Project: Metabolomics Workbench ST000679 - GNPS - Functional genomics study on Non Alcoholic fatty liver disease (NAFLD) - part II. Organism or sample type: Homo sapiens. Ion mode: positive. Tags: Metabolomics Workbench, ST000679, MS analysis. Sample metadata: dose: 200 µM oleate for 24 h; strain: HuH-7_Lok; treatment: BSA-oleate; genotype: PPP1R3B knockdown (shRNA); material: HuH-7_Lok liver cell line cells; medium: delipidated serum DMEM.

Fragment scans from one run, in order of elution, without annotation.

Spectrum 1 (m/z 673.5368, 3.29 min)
329.2444=791
367.2455=76
382.2346=104
389.2563=157
394.2890=79
395.2734=132
395.3155=79
613.5076=1000
629.2743=100
656.4886=102

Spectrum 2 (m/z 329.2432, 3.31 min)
59.0624=41
98.9851=164
174.9909=47
176.9864=57
181.0490=15
186.1071=26
252.9920=52
270.1464=36
284.2935=19
329.2410=1000

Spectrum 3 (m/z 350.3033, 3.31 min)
72.0785=32
149.0256=19
308.1633=53
309.1787=40
314.2923=40
315.2364=41
333.1858=69
333.2811=28
333.3043=56
350.3076=1000

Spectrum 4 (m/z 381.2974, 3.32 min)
102.1280=324
103.0917=22
103.1309=135
149.0231=30
205.0830=38
279.1646=23
280.0898=44
364.2584=33
364.2692=27
381.2991=1000

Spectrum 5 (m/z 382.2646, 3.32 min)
88.1133=82
102.1303=682
103.1298=111
104.0715=45
104.0780=67
154.0984=82
259.9843=142
323.2268=1000
340.2355=162
382.2684=665

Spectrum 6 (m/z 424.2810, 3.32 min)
237.1478=227
239.1442=97
266.1457=76
323.2284=1000
364.2449=70
364.2659=55
383.2501=139
383.2936=139
407.3340=75
424.2846=688

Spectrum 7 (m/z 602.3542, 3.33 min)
219.1804=36
279.1574=49
324.2182=59
482.2057=40
482.2171=38
542.2277=20
542.3246=48
567.4348=87
584.2881=56
602.3599=1000

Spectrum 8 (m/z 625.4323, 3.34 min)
71.0594=37
301.1465=101
521.2120=609
565.1743=173
565.1860=104
565.2078=69
565.2313=311
581.1620=35
607.1666=108
625.4264=1000

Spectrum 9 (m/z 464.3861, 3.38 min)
74.0973=1000
102.1293=54
223.0655=92
341.0163=80
343.0189=84
423.3241=218
429.0916=103
431.0728=53
447.1085=121
447.1302=47

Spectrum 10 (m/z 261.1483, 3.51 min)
98.9755=1000
99.9769=206
100.9774=110
140.0011=390
141.0088=131
141.9943=65
158.0452=69
158.9975=458
159.0271=416
160.0009=365

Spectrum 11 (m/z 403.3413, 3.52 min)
59.0617=168
88.1139=125
149.1366=81
301.1518=77
340.9332=164
385.3287=1000
385.3457=131
385.3540=327
386.3420=218
403.3439=969

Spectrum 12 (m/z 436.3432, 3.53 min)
113.1329=28
149.0224=464
167.0326=82
261.1526=49
279.1599=104
377.1252=65
391.2852=610
401.3336=40
419.3699=39
436.3425=1000

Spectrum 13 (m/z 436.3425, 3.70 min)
113.1337=31
149.0232=452
167.0332=92
261.1509=42
279.1598=76
377.1196=62
391.2851=573
419.3502=19
419.3669=53
436.3430=1000

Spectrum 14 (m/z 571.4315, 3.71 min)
89.0598=31
133.0825=50
177.1103=51
301.1420=52
413.2676=230
436.7784=45
527.2302=34
554.4108=22
562.9173=256
571.4287=1000

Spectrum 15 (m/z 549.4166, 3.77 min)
133.0860=54
204.9801=89
271.1138=37
317.1049=208
377.1260=87
489.2552=549
490.2700=49
532.2759=59
540.9050=323
549.4158=1000

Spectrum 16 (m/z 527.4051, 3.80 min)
89.0611=47
133.0839=69
177.1169=30
221.1340=35
341.3362=23
384.2430=72
385.3825=23
509.4854=25
518.8871=383
527.4014=1000

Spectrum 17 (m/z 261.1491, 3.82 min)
98.9754=1000
99.9780=280
139.9992=317
141.0036=170
141.0389=222
159.0304=141
159.9968=386
160.0363=260
242.9753=146
244.1317=117

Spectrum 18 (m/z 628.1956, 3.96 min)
223.0632=237
266.9982=168
281.0514=169
341.0172=159
355.0695=854
371.1007=1000
429.0887=128
445.1195=291
593.1557=83
628.1957=873

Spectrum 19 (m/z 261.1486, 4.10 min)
98.9760=1000
99.9779=367
140.0026=217
141.0044=334
149.0245=625
158.9973=414
159.0339=251
160.0009=200
201.0835=305
261.1521=230

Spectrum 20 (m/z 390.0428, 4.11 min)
149.0225=1000
167.0305=456
261.1497=204
279.1629=383
311.2926=219
355.2080=178
355.2610=261
372.3168=178
373.2852=114
373.3277=215

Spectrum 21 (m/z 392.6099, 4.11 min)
57.0726=31
71.0872=46
113.1327=29
149.0230=1000
150.0262=624
167.0338=151
168.0372=85
262.1523=30
279.1595=51
280.1632=90

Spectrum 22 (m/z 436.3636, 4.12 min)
71.0870=28
113.1327=43
149.0230=843
167.0335=157
261.1483=63
279.1598=156
377.1289=21
391.2853=1000

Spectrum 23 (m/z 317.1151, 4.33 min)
59.0622=17
128.9519=21
233.1413=16
256.9653=199
258.2544=21
275.1454=19
282.2567=16
299.1884=22
300.2585=25
317.1163=1000

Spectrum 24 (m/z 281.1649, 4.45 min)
121.0291=40
122.0321=27
123.0354=27
149.0228=547
150.0264=803
151.0283=1000
205.0852=26
206.0898=75
207.0912=185
281.1653=281

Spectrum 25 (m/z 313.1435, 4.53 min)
91.0546=723
128.0305=25
149.0229=1000
205.0850=330
239.0657=127
281.2372=49
296.2162=31
313.1404=507

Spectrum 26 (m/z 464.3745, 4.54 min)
74.0977=457
149.0220=25
180.9954=19
419.3262=75
429.2470=161
431.0869=38
431.1117=18
447.1276=30
447.3953=29
464.3723=1000

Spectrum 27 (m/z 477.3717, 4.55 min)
59.0621=338
199.1304=22
376.2913=35
394.1849=25
394.2426=51
417.3369=35
436.3064=85
436.3484=16
460.2819=49
477.3693=1000

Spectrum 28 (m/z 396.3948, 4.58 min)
59.0627=878
101.1149=51
118.1251=76
295.1905=148
309.0458=69
309.1793=79
336.1835=41
351.3363=119
351.3506=98
396.3973=1000

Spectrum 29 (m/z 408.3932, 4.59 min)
71.0869=31
113.1325=35
149.0224=1000
167.0329=149
261.1481=37
279.1591=111
391.2843=713
408.3891=111

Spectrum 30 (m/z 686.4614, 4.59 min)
113.1329=31
149.0224=304
167.0322=67
205.0839=78
261.1506=32
279.1575=329
391.2852=1000
408.3114=33
686.4680=189

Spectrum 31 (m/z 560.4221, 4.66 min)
88.1126=117
170.1271=25
313.2881=45
525.4246=130
543.3914=111
558.6794=15
560.4279=1000

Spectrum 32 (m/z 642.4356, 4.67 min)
119.0846=177
239.2330=43
302.1391=36
385.3023=191
487.3427=61
569.2595=33
582.2643=185
625.4079=1000
625.5162=87
642.4323=276

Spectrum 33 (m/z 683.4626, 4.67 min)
59.0626=67
413.2797=84
500.4465=600
567.2350=39
567.2565=74
622.3181=98
623.1462=41
623.2779=41
623.3194=314
624.4399=1000

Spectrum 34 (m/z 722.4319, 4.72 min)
101.1071=13
102.1275=228
509.1837=21
565.2451=17
621.3096=288
722.4290=1000

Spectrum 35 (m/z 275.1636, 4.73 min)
88.1146=403
215.0113=210
216.1221=421
256.9604=1000
258.1393=230

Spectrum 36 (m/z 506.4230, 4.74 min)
88.1129=673
265.0573=82
321.1293=51
377.1821=296
405.2137=51
433.2424=115
433.2655=104
453.2118=53
489.3137=569
506.4228=1000

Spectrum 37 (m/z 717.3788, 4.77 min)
97.0761=238
184.0690=10
184.0795=13
643.2807=12
655.1704=10
659.2592=17
699.5303=10
700.5434=10
715.0753=10
717.3809=1000

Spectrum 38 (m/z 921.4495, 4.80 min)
301.1410=157
643.2915=1000
921.4429=680

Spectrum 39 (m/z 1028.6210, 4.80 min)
391.2876=21
509.1861=36
565.2454=78
621.3119=1000
638.3378=408
1028.6122=110

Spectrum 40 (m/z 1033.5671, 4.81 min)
413.2660=380
643.2922=754
1033.5723=1000

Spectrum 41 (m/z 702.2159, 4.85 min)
184.0730=515
223.0630=88
281.0513=109
341.0175=146
355.0704=356
371.1013=395
429.0895=267
445.1208=278
667.1804=107
702.2144=1000

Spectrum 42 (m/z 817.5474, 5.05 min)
163.1110=33
219.1735=131
470.2290=60
526.2940=46
576.2697=42
632.3337=103
688.3981=264
744.4597=99
800.5187=69
817.5432=1000

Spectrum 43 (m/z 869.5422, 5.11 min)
385.2744=292
387.2899=305
681.5490=44
697.5250=213
698.5319=43
749.4729=36
809.4606=103
833.5071=34
851.5370=86
869.5365=1000

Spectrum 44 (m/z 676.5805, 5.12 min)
124.9992=25
184.0731=1000
185.0762=224
658.5400=46
674.3902=25

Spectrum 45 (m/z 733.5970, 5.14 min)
184.0723=227
455.3138=46
657.5317=21
675.5402=1000

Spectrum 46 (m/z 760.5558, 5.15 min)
184.0724=216
601.5196=54
619.4846=27
619.5219=22
700.4900=178
702.5092=1000
742.5405=71

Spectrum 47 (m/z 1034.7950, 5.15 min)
669.4828=559
697.5143=285
697.5450=428
698.5435=285
700.4926=1000
974.5584=168
1005.0840=342

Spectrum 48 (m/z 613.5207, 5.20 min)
59.0624=147
223.1057=20
301.1528=60
335.1302=341
335.2493=10
384.3743=16
458.0070=17
578.5317=32
613.5173=1000

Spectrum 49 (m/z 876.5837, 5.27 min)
311.2592=20
339.2876=24
377.3046=54
385.2744=39
577.5167=182
599.5040=1000
603.5387=77
859.5345=188
876.5709=489

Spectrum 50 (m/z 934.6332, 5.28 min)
471.2348=40
527.3035=86
581.2420=53
637.3015=90
675.3535=40
693.3628=103
731.4103=67
749.4268=212
805.4843=65
934.6417=1000

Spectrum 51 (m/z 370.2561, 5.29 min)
88.1153=72
89.1166=39
162.9444=183
222.0238=58
227.1280=64
262.2453=38
353.1889=46
353.3423=117
361.2491=223
370.2574=1000

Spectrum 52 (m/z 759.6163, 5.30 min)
184.0747=184
699.5396=43
701.5570=1000

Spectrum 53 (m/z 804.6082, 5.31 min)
184.0722=84
339.2876=29
340.2922=25
385.2795=22
386.2732=20
413.2660=110
414.2707=123
704.5171=23
760.4791=20
804.5991=1000

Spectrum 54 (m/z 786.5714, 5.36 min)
184.0728=121
339.2922=19
601.5120=32
627.5367=56
645.5444=187
726.5102=38
728.5222=857
768.5544=18
786.5688=1000

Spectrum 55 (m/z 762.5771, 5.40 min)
184.0720=140
704.5217=1000
762.5726=298

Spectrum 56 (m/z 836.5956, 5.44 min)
184.0723=119
494.4971=141
512.5058=215
649.5242=63
650.5290=84
651.5299=581
754.5591=30
776.5060=39
778.5405=1000
792.5042=44

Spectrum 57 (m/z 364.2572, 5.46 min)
86.0734=46
118.9220=39
162.9453=135
222.0235=54
250.2641=78
265.1768=44
273.1783=30
329.2486=49
355.2481=237
364.2576=1000

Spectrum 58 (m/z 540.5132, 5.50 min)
59.0633=142
133.0916=24
168.0638=20
261.1162=17
327.2171=38
463.3805=123
523.4008=95
523.4274=101
523.4756=48
540.5082=1000

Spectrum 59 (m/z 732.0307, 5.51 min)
124.9998=39
184.0730=1000
185.0756=163
711.5428=101
729.2146=21
732.0249=37

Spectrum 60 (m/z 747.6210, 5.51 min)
184.0720=316
301.1410=121
469.3335=76
469.3630=61
575.4993=190
689.5615=1000
726.5017=20
729.5996=39
730.5512=27

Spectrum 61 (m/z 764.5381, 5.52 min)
184.0739=22
575.5031=1000
581.4486=30
705.4527=21
706.5271=85
747.5157=121
752.5142=36
764.5310=591

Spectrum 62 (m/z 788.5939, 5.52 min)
184.0732=135
730.5396=1000
788.5934=244

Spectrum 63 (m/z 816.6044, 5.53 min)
184.0732=231
219.1744=84
337.2805=261
339.2900=953
363.2890=1000
365.3039=298
627.5401=175
758.5711=105
781.5470=236
799.5488=662

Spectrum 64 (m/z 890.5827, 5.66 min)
327.2890=31
385.2747=336
389.3094=24
391.3215=480
610.3352=21
613.5209=1000
832.5648=33
855.5646=69
873.5605=341
890.5908=529

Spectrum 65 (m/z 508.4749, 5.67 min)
236.2405=53
250.2532=74
262.2513=582
280.2614=56
280.2738=27
472.4424=79
472.4762=24
490.4614=1000
491.4346=22
508.4724=261

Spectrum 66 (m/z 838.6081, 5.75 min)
184.0722=107
780.5552=1000
838.6047=247

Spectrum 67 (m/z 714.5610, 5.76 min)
184.0730=282
502.5016=25
520.5035=21
542.4909=167
573.4869=523
655.4888=55
666.4844=281
703.5739=1000

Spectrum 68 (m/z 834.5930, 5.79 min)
184.0728=139
563.3517=16
647.4589=20
649.5201=93
675.4822=59
676.4641=28
703.5743=109
752.5259=15
776.5743=26
834.5842=1000

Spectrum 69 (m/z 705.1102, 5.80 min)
86.0972=21
124.9999=42
184.0731=1000
185.0763=243
186.0774=43
686.5662=36

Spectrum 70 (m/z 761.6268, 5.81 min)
184.0733=222
703.5747=1000
761.6278=175

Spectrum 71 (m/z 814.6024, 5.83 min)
184.0729=113
629.5479=20
673.5175=24
756.5549=1000
814.6006=345

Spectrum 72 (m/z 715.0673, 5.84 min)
184.0735=267
543.4915=50
573.4854=405
574.4899=523
666.4852=90
667.4944=52
703.5758=320
704.5786=297
706.5340=1000
715.0638=164

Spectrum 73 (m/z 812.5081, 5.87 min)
339.2924=25
626.5225=38
627.5349=1000
671.5038=407
730.5237=69
754.5348=25

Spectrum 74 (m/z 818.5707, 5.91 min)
184.0724=131
339.2898=286
365.3055=292
629.5519=15
731.5442=8
760.5738=7
765.5471=6
783.5533=32
801.5630=152
818.5717=1000

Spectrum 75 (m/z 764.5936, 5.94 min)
184.0725=168
337.2734=29
623.5043=396
706.5381=1000

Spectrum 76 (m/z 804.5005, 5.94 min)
146.9821=50
184.0730=155
413.2645=63
414.2767=78
599.5087=95
621.4862=845
745.4777=1000
746.5649=443

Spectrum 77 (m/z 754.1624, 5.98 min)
146.9814=123
549.4875=257
571.4708=665
695.4649=1000

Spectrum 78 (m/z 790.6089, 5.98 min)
184.0736=147
369.3521=30
649.5116=27
732.5543=1000
790.6064=167

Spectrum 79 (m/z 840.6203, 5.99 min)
184.0734=105
755.5441=26
757.5533=24
782.5721=1000
840.6234=216

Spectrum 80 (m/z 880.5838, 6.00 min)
184.0724=125
379.3286=22
387.2917=19
540.3069=21
603.5334=825
734.5708=20
793.4749=35
863.5668=180
863.6242=24
880.5846=1000

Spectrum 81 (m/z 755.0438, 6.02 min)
146.9820=186
441.2462=30
549.4891=303
550.4972=134
571.4700=897
572.4716=375
695.4619=1000
696.4654=624
753.1216=32
755.0372=236

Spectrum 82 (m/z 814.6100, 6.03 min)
184.0733=107
341.3056=23
342.3109=25
627.5393=60
628.5376=97
629.5407=521
673.5203=42
754.5338=59
756.5565=1000

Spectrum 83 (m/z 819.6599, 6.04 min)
184.0726=136
732.5544=1000
802.5689=36
819.6613=84

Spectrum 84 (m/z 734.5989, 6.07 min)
124.9994=38
184.0727=1000
185.0759=437
186.0773=201
732.2140=70

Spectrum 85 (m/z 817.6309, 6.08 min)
184.0726=113
601.5182=46
732.5551=55
734.5584=24
758.5706=78
759.5722=1000
817.6251=347

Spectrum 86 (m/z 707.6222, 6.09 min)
124.9997=28
184.0738=1000
185.0769=314
186.0781=119
705.3510=20

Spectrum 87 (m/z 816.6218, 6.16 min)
184.0735=123
733.5566=31
758.5708=1000
816.6234=226

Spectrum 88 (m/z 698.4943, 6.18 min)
119.0842=207
362.2509=25
413.3263=62
547.3887=23
549.4759=181
557.4852=30
573.5014=54
680.5208=25
681.4793=1000
698.4984=674

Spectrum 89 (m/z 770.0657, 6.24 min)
184.0729=1000
597.4868=57
598.4888=38
721.4747=66
722.4843=57
758.5697=461
759.5726=408
770.0592=140

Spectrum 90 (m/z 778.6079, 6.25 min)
184.0735=424
339.2917=26
476.3079=29
502.3301=22
593.5391=80
623.5026=115
637.5199=545
720.5544=1000
743.6136=21
758.5651=25

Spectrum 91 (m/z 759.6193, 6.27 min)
86.0983=31
125.0002=78
184.0734=1000
185.0760=438
757.1506=132

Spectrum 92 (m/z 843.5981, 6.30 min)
184.0733=101
627.5309=365
784.5831=55
785.5867=1000
826.5607=66

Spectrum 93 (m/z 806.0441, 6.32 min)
184.0739=309
601.5250=75
623.5010=253
650.5359=36
746.5787=57
747.4970=376
747.5726=1000
748.5721=223
784.5999=62
785.5988=127

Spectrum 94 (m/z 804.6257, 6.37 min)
184.0735=137
649.5185=31
746.5715=1000
804.6161=389

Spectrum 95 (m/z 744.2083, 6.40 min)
184.0739=489
313.2789=222
547.4711=44
575.4830=118
575.5231=57
601.4849=81
601.5117=191
602.5228=546
602.5690=42
603.5252=1000

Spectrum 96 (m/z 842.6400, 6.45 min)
184.0731=115
784.5877=1000
842.6389=213

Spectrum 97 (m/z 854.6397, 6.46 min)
184.0710=102
625.5236=89
626.5233=340
766.5369=66
767.5366=364
796.5813=1000
854.6411=497

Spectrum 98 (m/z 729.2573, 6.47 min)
313.2738=50
314.2770=38
587.5037=126
588.5078=1000

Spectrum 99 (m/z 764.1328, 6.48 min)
184.0768=102
214.0831=64
551.5056=69
579.5334=788
623.5078=1000
625.5045=42
721.4683=45
721.5021=50
734.5735=265
756.5490=76

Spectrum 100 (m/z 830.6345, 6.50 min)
184.0733=155
602.5302=28
647.4872=21
647.5108=40
743.5446=63
771.5021=55
772.5867=1000
830.6370=316

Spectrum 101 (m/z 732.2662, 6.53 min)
124.9994=21
184.0729=1000
185.0761=119
591.5248=21
714.6021=29

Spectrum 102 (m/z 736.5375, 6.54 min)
86.0973=22
124.9998=52
184.0728=1000
185.0757=538
186.0774=270
734.2268=90

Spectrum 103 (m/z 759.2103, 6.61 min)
125.0020=26
184.0724=1000
185.0748=109
734.5592=32
735.5771=32
756.5333=32
756.5663=21
757.1934=32

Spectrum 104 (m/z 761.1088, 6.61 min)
86.0973=45
124.9995=101
184.0727=1000
184.9616=21
185.0750=134
496.3405=26
758.1611=38
759.1624=35

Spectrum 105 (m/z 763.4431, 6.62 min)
125.0001=32
184.0732=1000
185.0764=485
186.0776=355
187.0805=49
761.1583=53

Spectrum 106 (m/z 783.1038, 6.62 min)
146.9800=233
184.0724=125
577.5190=384
578.5237=170
599.5016=899
600.5005=692
723.4965=945
724.4966=1000
761.5897=78
763.6080=74

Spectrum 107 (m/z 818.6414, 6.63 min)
184.0729=118
760.5878=1000
818.6395=221

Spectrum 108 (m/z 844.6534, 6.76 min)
184.0729=110
786.6015=1000
844.6534=200

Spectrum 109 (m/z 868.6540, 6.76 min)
184.0728=103
683.5917=21
727.5689=33
810.6017=1000
868.6418=222

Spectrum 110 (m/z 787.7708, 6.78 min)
86.0977=43
124.9998=100
184.0726=1000
184.8561=30
184.9620=58
185.0752=385
505.3477=33
522.3561=34
523.3598=52
785.0940=182

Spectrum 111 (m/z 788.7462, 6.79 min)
86.0977=25
124.9997=64
184.0724=1000
185.0755=542
186.0773=273
786.0890=116

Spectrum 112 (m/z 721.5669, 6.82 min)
184.0732=48
577.5204=44
578.5226=288
579.5264=239
580.5306=1000

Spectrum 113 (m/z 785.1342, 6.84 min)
124.9991=22
184.0734=1000
185.0761=79
726.4943=22

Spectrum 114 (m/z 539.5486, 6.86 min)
236.2381=27
252.2685=45
253.2725=46
264.2694=440
265.2730=498
282.2786=65
283.2824=78
491.4993=50
503.5028=141
521.5139=1000

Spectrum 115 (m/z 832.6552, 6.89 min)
184.0725=131
604.5409=54
649.5126=20
745.5618=50
773.5093=24
774.6025=1000
832.6492=358

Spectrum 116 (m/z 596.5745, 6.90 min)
59.0623=108
207.0992=40
225.1226=74
324.2665=30
533.4683=38
561.4624=26
561.4772=120
578.5568=26
579.4738=53
596.5657=1000

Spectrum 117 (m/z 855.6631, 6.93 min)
341.3065=57
627.5333=1000
768.5521=932
797.5906=27
855.6615=624

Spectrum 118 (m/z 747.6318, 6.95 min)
184.0728=257
185.0762=32
603.5349=34
604.5377=243
605.5408=238
606.5451=1000
